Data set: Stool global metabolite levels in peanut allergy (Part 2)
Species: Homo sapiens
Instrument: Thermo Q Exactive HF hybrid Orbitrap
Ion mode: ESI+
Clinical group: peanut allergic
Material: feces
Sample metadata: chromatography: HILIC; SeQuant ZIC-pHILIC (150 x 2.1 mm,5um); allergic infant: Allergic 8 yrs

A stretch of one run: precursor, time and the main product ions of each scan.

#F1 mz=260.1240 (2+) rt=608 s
260.1242 / 1000, 86.0607 / 74, 87.0447 / 68, 146.0925 / 55, 200.1031 / 46, 242.1140 / 26, 111.0557 / 15, 69.0342 / 14, 60.0565 / 13, 182.0930 / 9, 84.0814 / 8, 212.1033 / 8, 178.1229 / 8, 104.0712 / 8

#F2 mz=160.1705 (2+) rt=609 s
101.0602 / 1000, 60.0816 / 946, 55.0551 / 863, 59.0501 / 207, 83.0499 / 202, 58.0662 / 51

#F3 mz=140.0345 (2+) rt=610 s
140.0343 / 1000, 112.0397 / 728

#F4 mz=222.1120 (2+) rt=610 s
357.1812 / 1000, 87.0448 / 923, 204.0874 / 113, 222.1131 / 100, 186.0764 / 91, 138.0550 / 89, 126.0554 / 88, 144.0657 / 86, 120.0810 / 80, 227.1537 / 80, 313.1906 / 60, 84.0449 / 58, 271.1434 / 52

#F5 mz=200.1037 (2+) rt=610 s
200.1035 / 1000, 154.0977 / 452, 83.0611 / 145, 82.0532 / 108, 95.0609 / 105, 139.0864 / 84, 81.0454 / 63, 110.0717 / 59, 156.1133 / 58, 126.0795 / 44, 93.0454 / 36, 127.0874 / 18

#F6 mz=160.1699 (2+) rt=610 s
101.0602 / 1000, 60.0816 / 942, 55.0551 / 890, 83.0500 / 248, 59.0500 / 225, 58.0661 / 47

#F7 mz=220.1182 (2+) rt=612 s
220.1180 / 1000, 174.1128 / 242, 55.0551 / 92, 202.0713 / 70, 156.1017 / 66, 202.1066 / 64, 120.0662 / 62, 101.0604 / 60, 142.0499 / 53, 60.0452 / 52, 138.0918 / 40, 144.1020 / 38, 160.0608 / 37, 167.0709 / 37

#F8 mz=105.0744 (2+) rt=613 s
59.0693 / 1000, 58.0660 / 344

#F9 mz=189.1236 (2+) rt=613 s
189.1235 / 1000, 70.0659 / 56, 84.0814 / 52, 113.1077 / 43, 56.0503 / 29, 84.0691 / 22, 58.0660 / 14, 126.0916 / 13, 146.0814 / 11, 100.0759 / 9, 172.0970 / 8

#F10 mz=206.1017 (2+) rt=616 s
206.1025 / 1000, 160.0970 / 254, 142.0862 / 156, 87.0448 / 138, 188.0923 / 119, 170.0815 / 100, 124.0759 / 90, 120.0658 / 82, 146.0813 / 68, 74.0609 / 54, 112.0763 / 32, 69.0342 / 30, 96.0814 / 29, 121.7769 / 23

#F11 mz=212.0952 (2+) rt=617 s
212.0952 / 1000, 58.0660 / 49, 72.0815 / 44, 123.0114 / 32, 90.0920 / 30, 88.0765 / 14, 168.0686 / 9, 59.0499 / 9, 194.0815 / 7, 70.0660 / 6

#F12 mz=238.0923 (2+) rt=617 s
196.0817 / 1000, 220.0815 / 492, 60.0452 / 438, 142.0501 / 416, 178.0710 / 356, 160.0603 / 259, 202.0709 / 246, 114.0552 / 246, 132.0656 / 226, 150.0760 / 177, 72.0452 / 173, 238.0921 / 128, 96.0450 / 122, 125.0236 / 106

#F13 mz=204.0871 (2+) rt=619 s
130.0500 / 1000, 204.0878 / 659, 84.0451 / 599, 148.0604 / 427, 158.0813 / 341, 114.0665 / 190, 55.0550 / 173, 102.0555 / 165, 186.1129 / 117, 84.0814 / 106, 104.0709 / 97, 70.0659 / 97, 101.0599 / 94, 186.0744 / 89

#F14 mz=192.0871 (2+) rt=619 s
192.0867 / 1000, 146.0811 / 956, 132.0657 / 639, 88.0398 / 315, 128.0712 / 127, 56.0505 / 99, 98.0611 / 59, 114.0555 / 53, 68.0504 / 52, 86.0609 / 49, 107.8776 / 48, 77.9407 / 47, 116.0710 / 45, 58.9340 / 44

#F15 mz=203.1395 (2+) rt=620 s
84.0815 / 1000, 129.1024 / 762, 203.1390 / 735, 147.1130 / 229, 130.0866 / 210, 140.1069 / 106, 185.1285 / 104, 167.1187 / 98, 186.1124 / 85, 167.0699 / 51, 57.0345 / 43, 121.0651 / 43

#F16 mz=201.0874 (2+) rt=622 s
201.0871 / 1000, 95.0609 / 238, 155.0816 / 174, 83.0611 / 105, 183.0763 / 93, 141.0654 / 66, 55.0188 / 47, 129.0664 / 47, 137.0712 / 33, 68.0504 / 25, 78.5801 / 10, 78.8036 / 10, 154.2024 / 10

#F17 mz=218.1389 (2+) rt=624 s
218.1387 / 1000, 55.0551 / 141, 101.0602 / 126, 182.1175 / 87, 118.0865 / 42, 100.0761 / 36, 59.0500 / 35, 84.0814 / 31, 138.0912 / 31, 83.0498 / 28, 56.0502 / 18, 154.1227 / 18, 110.0970 / 17, 112.0760 / 13

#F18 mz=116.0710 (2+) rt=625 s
70.0659 / 1000, 116.0709 / 306

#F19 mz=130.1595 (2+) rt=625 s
130.1592 / 1000, 74.0972 / 179, 57.0707 / 126, 84.0810 / 37, 121.7895 / 18, 58.9379 / 16, 78.6837 / 15, 75.3925 / 15, 82.0642 / 14, 86.3655 / 14, 64.4169 / 13, 82.1745 / 13, 78.6168 / 13, 84.0451 / 13

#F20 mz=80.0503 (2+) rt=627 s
80.0502 / 1000, 53.0395 / 17

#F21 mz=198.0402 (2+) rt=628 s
180.0292 / 1000, 108.0448 / 466, 198.0398 / 236, 106.0293 / 92, 162.0186 / 63

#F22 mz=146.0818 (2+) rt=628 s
87.0447 / 1000, 60.0817 / 553, 128.1072 / 103, 69.0705 / 43

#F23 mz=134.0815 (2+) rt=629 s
74.0608 / 1000, 134.0814 / 342, 56.0503 / 180, 84.0450 / 88, 116.0709 / 81, 90.0554 / 71, 88.0762 / 51, 98.0605 / 43

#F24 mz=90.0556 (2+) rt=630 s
90.0556 / 1000, 72.0816 / 999, 85.9445 / 131, 73.0850 / 131, 103.9809 / 124, 78.6386 / 122, 107.8758 / 121, 86.0449 / 118, 94.3190 / 104, 82.2631 / 102, 78.5813 / 97, 82.1707 / 94, 75.3301 / 92, 78.7203 / 91

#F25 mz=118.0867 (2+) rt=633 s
72.0815 / 1000, 55.0551 / 162, 87.0445 / 71, 118.0866 / 63

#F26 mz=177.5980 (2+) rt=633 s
114.0662 / 1000, 156.5869 / 682, 109.0763 / 565, 177.5977 / 348, 96.0688 / 339, 169.0852 / 319, 78.1216 / 124, 95.0612 / 115, 170.0912 / 106, 85.4545 / 99, 81.6421 / 96, 197.1395 / 95, 85.3954 / 94, 85.4251 / 90

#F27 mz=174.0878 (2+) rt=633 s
114.0553 / 1000, 70.0659 / 469, 174.0875 / 464, 71.0501 / 80, 68.0505 / 72, 156.1025 / 68, 60.0565 / 45

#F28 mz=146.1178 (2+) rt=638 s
146.1177 / 1000, 87.0447 / 468, 60.0817 / 273, 100.0762 / 101, 82.0658 / 70, 128.0707 / 46, 86.0604 / 30, 55.0552 / 24

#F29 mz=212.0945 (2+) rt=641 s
212.0948 / 1000, 112.0397 / 100, 101.0602 / 42, 58.0660 / 38, 72.0816 / 35, 55.0551 / 32, 123.0114 / 26, 90.0921 / 21, 59.0500 / 15, 88.0763 / 10, 168.0686 / 8, 83.0499 / 5

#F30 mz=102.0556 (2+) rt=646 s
56.0504 / 1000, 102.0555 / 187, 84.0449 / 66

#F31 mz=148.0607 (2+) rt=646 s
88.0400 / 1000, 87.0447 / 939, 112.0761 / 891, 70.0659 / 467, 71.0499 / 402, 130.0867 / 376, 62.0610 / 232, 60.0452 / 196, 148.0602 / 183, 69.0344 / 161, 84.0814 / 138, 82.0658 / 123, 102.0555 / 115, 102.0918 / 72

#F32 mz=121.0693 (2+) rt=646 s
75.0641 / 1000, 57.0537 / 672, 74.0608 / 386, 103.0590 / 309, 56.0504 / 213, 121.0691 / 120, 85.0486 / 46, 77.9314 / 43, 78.5940 / 41, 78.6533 / 41

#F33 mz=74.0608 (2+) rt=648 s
56.0503 / 1000, 74.0608 / 885, 57.0344 / 426

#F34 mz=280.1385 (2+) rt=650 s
280.1394 / 1000, 234.1336 / 145, 55.0551 / 84, 262.1284 / 82, 101.0602 / 43, 74.0609 / 38, 244.1179 / 35, 85.0290 / 26, 56.0504 / 23, 59.0501 / 22, 216.1237 / 22, 162.0766 / 20, 100.0765 / 18, 83.0499 / 18

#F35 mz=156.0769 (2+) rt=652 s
110.0717 / 1000, 156.0769 / 390, 83.0611 / 147, 93.0453 / 99, 95.0610 / 67, 82.0533 / 46

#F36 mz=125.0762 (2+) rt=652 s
78.0679 / 1000, 60.0574 / 646, 107.0659 / 305, 125.0766 / 98

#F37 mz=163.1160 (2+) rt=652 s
163.1160 / 1000, 127.0952 / 255, 102.0637 / 206, 56.0585 / 146, 55.0552 / 113, 62.0609 / 105, 101.0604 / 94, 145.1052 / 90, 99.1005 / 52, 63.0642 / 44, 99.0639 / 35, 84.0531 / 21, 59.0499 / 21, 153.5274 / 17

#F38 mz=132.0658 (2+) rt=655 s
86.0608 / 1000, 132.0664 / 564, 68.0503 / 368, 86.0972 / 342, 101.0603 / 139, 114.0917 / 129, 90.0555 / 86, 70.0660 / 81, 55.0550 / 68, 69.0711 / 42

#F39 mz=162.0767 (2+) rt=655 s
101.0602 / 1000, 126.0916 / 985, 55.0551 / 812, 62.0609 / 501, 144.1019 / 342, 98.0970 / 235, 83.0500 / 208, 59.0501 / 196, 98.0605 / 85, 70.0659 / 76, 56.0503 / 60, 87.0447 / 59, 58.0659 / 41

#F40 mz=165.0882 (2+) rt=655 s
118.0795 / 1000, 165.0881 / 472, 89.0685 / 161, 100.0561 / 103, 102.0718 / 61, 88.0607 / 47

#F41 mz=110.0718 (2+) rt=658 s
110.0717 / 1000, 83.0611 / 446, 93.0453 / 301, 56.0503 / 91, 81.0455 / 42, 82.0531 / 32

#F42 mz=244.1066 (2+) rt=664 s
87.0447 / 1000, 244.1070 / 194, 203.0526 / 96, 120.0814 / 69, 227.1540 / 59

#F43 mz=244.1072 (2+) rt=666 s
87.0448 / 1000, 401.1709 / 952, 244.1069 / 254, 315.1335 / 120, 203.0531 / 91, 120.0811 / 63, 227.1535 / 43, 357.1797 / 40

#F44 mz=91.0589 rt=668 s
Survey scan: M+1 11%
91.0590 / 1000, 86.0789 / 68, 86.1077 / 62, 77.9420 / 57, 86.1150 / 52, 86.0623 / 44, 64.0809 / 39

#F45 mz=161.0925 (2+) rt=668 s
144.0657 / 1000, 98.0607 / 383, 101.0715 / 308, 74.0608 / 135, 143.0813 / 101, 120.0659 / 93, 68.0503 / 83, 56.0503 / 74, 161.0917 / 70, 102.0556 / 69

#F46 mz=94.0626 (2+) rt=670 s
94.0625 / 1000, 79.3267 / 324, 72.7448 / 319, 77.9349 / 313, 79.3457 / 307, 54.1219 / 306, 79.3220 / 300, 75.9343 / 294, 69.9446 / 289, 72.7936 / 288, 79.4037 / 283, 75.9662 / 276, 72.8500 / 272, 72.8215 / 271

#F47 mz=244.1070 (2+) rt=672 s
87.0447 / 1000, 401.1709 / 945, 244.1072 / 191, 315.1345 / 135, 203.0527 / 105, 120.0813 / 58, 227.1551 / 42

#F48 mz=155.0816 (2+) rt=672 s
155.0820 / 1000, 152.0707 / 324, 81.0706 / 315, 109.0652 / 278, 70.0659 / 192, 111.0445 / 159, 125.0600 / 118, 79.0550 / 94, 137.0603 / 86, 137.0474 / 79, 127.0751 / 78, 111.0812 / 67, 55.0551 / 65, 83.0500 / 61

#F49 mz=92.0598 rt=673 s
92.0599 / 1000, 69.9032 / 714, 72.9469 / 638, 76.0349 / 591, 75.8907 / 554, 67.0850 / 501, 72.8980 / 495, 75.9519 / 490, 76.0421 / 454, 75.9803 / 435, 82.9485 / 422, 58.9580 / 420

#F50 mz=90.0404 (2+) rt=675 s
79.1348 / 1000, 86.3580 / 928, 75.7853 / 821, 79.1301 / 801, 72.6764 / 779, 79.2118 / 774, 75.8002 / 739, 107.8725 / 735, 94.9310 / 732, 86.4945 / 706, 69.7377 / 686, 75.6703 / 666, 75.7440 / 655, 75.8051 / 649

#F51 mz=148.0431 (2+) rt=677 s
88.0400 / 1000, 70.0296 / 79, 148.0428 / 75, 74.0067 / 73, 120.0116 / 46

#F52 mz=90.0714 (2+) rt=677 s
79.3831 / 1000, 79.3732 / 929, 67.0346 / 887, 75.9800 / 880, 107.8624 / 820, 72.6255 / 812, 79.1305 / 795, 69.7502 / 794, 69.8882 / 791, 76.0416 / 791, 79.1574 / 755, 79.2167 / 747, 75.8848 / 744, 72.6592 / 742

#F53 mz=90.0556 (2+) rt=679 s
90.0557 / 1000, 107.8741 / 43, 104.3136 / 41, 82.3954 / 40, 58.9340 / 40, 72.4101 / 40, 78.8836 / 39, 78.8223 / 38, 82.4308 / 37, 86.0743 / 36, 96.2190 / 35, 78.5331 / 34, 85.7875 / 34, 66.7402 / 31

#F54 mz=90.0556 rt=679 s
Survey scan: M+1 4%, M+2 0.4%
90.0556 / 1000, 75.9085 / 54, 69.9331 / 47, 51.9172 / 44, 75.8784 / 39

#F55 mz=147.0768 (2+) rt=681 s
84.0451 / 1000, 130.0500 / 943, 88.0400 / 444, 147.0761 / 184, 123.9648 / 86

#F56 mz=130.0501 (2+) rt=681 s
84.0451 / 1000, 130.0501 / 247, 56.0504 / 55

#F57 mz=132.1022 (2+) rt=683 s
86.0972 / 1000, 86.0608 / 807, 132.1022 / 464, 72.0452 / 198, 68.0503 / 194, 114.0918 / 140, 114.0552 / 100, 85.0289 / 54, 96.0812 / 50, 69.0705 / 46, 90.0556 / 45

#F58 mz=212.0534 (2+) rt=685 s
212.0541 / 1000, 58.0660 / 478, 72.0816 / 380, 90.0920 / 280, 123.0113 / 264, 88.0764 / 151, 112.0401 / 132, 140.0344 / 132, 194.0437 / 97, 168.0690 / 96, 59.0500 / 79, 166.0510 / 56, 70.0659 / 50

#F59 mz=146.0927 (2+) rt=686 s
146.0925 / 1000, 87.0447 / 395, 86.0607 / 276, 104.0712 / 105, 60.0566 / 93, 128.0822 / 80, 69.0343 / 43, 111.0555 / 39, 82.0658 / 31, 60.0817 / 30, 129.0662 / 29, 128.0711 / 28

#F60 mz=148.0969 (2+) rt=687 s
88.0400 / 1000, 84.0451 / 202, 148.0969 / 176, 130.0500 / 77, 74.0067 / 71, 70.0295 / 69, 102.0554 / 64, 130.0864 / 63, 120.0117 / 51, 86.0606 / 43

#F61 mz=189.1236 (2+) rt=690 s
84.0815 / 1000, 129.1024 / 685, 189.1235 / 621, 130.0864 / 176, 147.1128 / 151, 172.0968 / 110, 126.0918 / 76, 171.1126 / 62, 153.1023 / 60, 56.0504 / 42

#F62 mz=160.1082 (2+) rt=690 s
160.1082 / 1000, 101.0602 / 219, 100.0762 / 168, 55.0551 / 117, 60.0564 / 51, 118.0864 / 44, 83.0497 / 32, 59.0500 / 27, 82.0658 / 27, 56.0503 / 27, 143.0815 / 22, 72.0816 / 15, 60.0816 / 13, 142.0865 / 11

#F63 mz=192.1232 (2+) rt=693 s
192.1232 / 1000, 84.0815 / 103, 55.0551 / 95, 101.0602 / 86, 156.1021 / 84, 174.1126 / 79, 92.0713 / 62, 112.0759 / 37, 56.0504 / 31, 132.0543 / 25, 138.0914 / 14, 83.0497 / 13, 78.0633 / 11, 110.0972 / 10

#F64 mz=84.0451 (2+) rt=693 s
84.0451 / 1000, 56.0504 / 371, 81.5188 / 25, 74.6780 / 22, 78.0139 / 21, 96.2194 / 20, 77.9586 / 20, 81.4601 / 20, 93.5689 / 18, 77.9537 / 18, 89.2382 / 18, 78.0055 / 17, 74.7168 / 17, 81.5103 / 17

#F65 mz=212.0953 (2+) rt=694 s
212.0954 / 1000, 58.0661 / 44, 72.0816 / 38, 123.0113 / 31, 90.0921 / 28, 88.0765 / 12, 194.0449 / 12, 168.0685 / 10, 59.0500 / 7, 166.0515 / 6

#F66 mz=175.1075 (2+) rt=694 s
157.0610 / 1000, 84.0451 / 779, 129.0661 / 481, 130.0502 / 467, 83.0611 / 347, 111.0557 / 267, 56.0504 / 259, 68.0503 / 134, 115.0871 / 87, 102.0555 / 86, 139.0502 / 70, 158.0814 / 51, 70.0661 / 45, 114.0555 / 43

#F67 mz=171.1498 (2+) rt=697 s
130.0502 / 1000, 171.1495 / 901, 84.0452 / 705, 100.0763 / 593, 72.0450 / 113, 125.1079 / 76, 89.0716 / 57

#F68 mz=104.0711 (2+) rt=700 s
87.0447 / 1000, 69.0343 / 284, 86.0608 / 266, 104.0713 / 103, 58.0661 / 56

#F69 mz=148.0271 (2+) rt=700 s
84.0451 / 1000, 130.0501 / 332, 102.0555 / 313, 56.0504 / 83

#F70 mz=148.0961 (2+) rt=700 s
84.0452 / 1000, 130.0502 / 338, 102.0555 / 292, 56.0504 / 94

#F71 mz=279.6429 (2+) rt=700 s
84.0815 / 1000, 429.2024 / 785, 279.6444 / 401, 130.0863 / 336, 87.0449 / 91, 257.1341 / 80, 385.2118 / 67, 472.2440 / 55, 56.0504 / 54, 343.1638 / 53, 120.0811 / 49

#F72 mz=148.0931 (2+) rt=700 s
84.0451 / 1000, 130.0501 / 319, 102.0555 / 308, 56.0504 / 81

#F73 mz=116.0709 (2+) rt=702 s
70.0659 / 1000, 116.0709 / 362, 72.0453 / 139, 98.0607 / 57

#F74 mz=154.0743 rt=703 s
89.0555 / 1000, 136.0638 / 393, 107.0659 / 319, 154.0744 / 166, 60.0574 / 97

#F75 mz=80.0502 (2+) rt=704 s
80.0502 / 1000, 53.0395 / 20

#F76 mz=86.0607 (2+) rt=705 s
69.0343 / 1000, 86.0607 / 536, 68.0502 / 49

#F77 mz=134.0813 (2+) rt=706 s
134.0814 / 1000, 116.0710 / 426, 98.0607 / 417, 69.0343 / 393, 68.0503 / 322, 80.0503 / 86, 60.0452 / 58, 70.0660 / 48, 72.0452 / 24, 56.0503 / 21

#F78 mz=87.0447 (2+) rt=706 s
87.0447 / 1000, 70.0377 / 104, 85.5175 / 12, 85.5123 / 11, 78.2156 / 11, 77.9402 / 11, 74.9518 / 11, 78.2386 / 10, 96.2203 / 10, 93.8499 / 9, 66.3271 / 9, 71.8455 / 9, 89.6395 / 9, 74.9472 / 9

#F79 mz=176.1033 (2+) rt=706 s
176.1031 / 1000, 158.0649 / 552, 85.0484 / 356, 130.0973 / 255, 131.0536 / 245, 130.0697 / 241, 84.0451 / 221, 71.0499 / 204, 134.0448 / 190, 116.0906 / 163, 70.0659 / 154, 84.0648 / 144, 112.0594 / 126, 56.0503 / 120

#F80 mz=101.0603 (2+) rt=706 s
55.0551 / 1000, 101.0603 / 429, 59.0501 / 313, 83.0498 / 201

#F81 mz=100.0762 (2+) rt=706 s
56.0504 / 1000, 100.0762 / 516, 72.0815 / 147, 57.0343 / 67, 82.0662 / 56

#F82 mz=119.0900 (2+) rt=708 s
102.0636 / 1000, 56.0585 / 426, 101.0796 / 323, 57.0537 / 251, 84.0532 / 168, 56.0505 / 160, 119.0901 / 134, 55.0551 / 121, 60.0535 / 82, 101.0605 / 69, 59.0501 / 57

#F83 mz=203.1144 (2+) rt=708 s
114.0666 / 1000, 203.1146 / 319, 161.0923 / 68

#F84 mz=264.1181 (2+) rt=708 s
264.1189 / 1000, 132.0770 / 678, 90.0556 / 200, 73.0292 / 34

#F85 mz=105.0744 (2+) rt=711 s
88.0481 / 1000, 87.0640 / 285, 70.0377 / 271, 87.0447 / 107, 105.0745 / 89

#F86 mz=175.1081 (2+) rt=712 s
157.0609 / 1000, 84.0451 / 974, 130.0501 / 462, 115.0869 / 443, 129.0661 / 439, 83.0611 / 433, 70.0659 / 366, 56.0504 / 337, 111.0557 / 292, 158.0813 / 269, 68.0502 / 156, 157.0969 / 125, 175.1069 / 119, 116.0709 / 98

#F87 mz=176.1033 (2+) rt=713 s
176.1033 / 1000, 134.0450 / 309, 130.0976 / 242, 88.0400 / 212, 71.0499 / 183, 158.0643 / 98, 74.0245 / 93, 70.0659 / 82, 85.0485 / 74, 116.0348 / 64, 134.0815 / 58, 84.0451 / 58, 60.0566 / 56, 130.0502 / 54

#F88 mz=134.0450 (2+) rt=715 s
74.0244 / 1000, 116.0710 / 937, 98.0606 / 898, 69.0343 / 845, 88.0400 / 805, 68.0503 / 701, 80.0501 / 210, 60.0453 / 124, 116.0347 / 123, 70.0659 / 109, 134.0448 / 86, 70.0295 / 57

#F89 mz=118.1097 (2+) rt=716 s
101.0603 / 1000, 55.0551 / 592, 56.0504 / 412, 100.0763 / 339, 83.0499 / 178, 59.0500 / 146, 72.0816 / 43

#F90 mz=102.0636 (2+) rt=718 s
56.0585 / 1000, 84.0451 / 979, 102.0634 / 589, 56.0504 / 421, 55.0551 / 289, 84.0530 / 285, 60.0534 / 238, 59.0500 / 168, 96.2175 / 47, 72.7855 / 45, 86.7932 / 45, 77.9352 / 44, 79.2684 / 42, 82.9781 / 41

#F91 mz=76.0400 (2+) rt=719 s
76.0401 / 1000, 69.7906 / 30, 72.7274 / 27, 54.1239 / 26, 58.0660 / 25, 72.7444 / 23, 67.0284 / 22, 79.2799 / 22, 69.8070 / 22, 72.8144 / 21, 79.1914 / 21, 57.3610 / 20, 67.1192 / 20, 86.5368 / 20
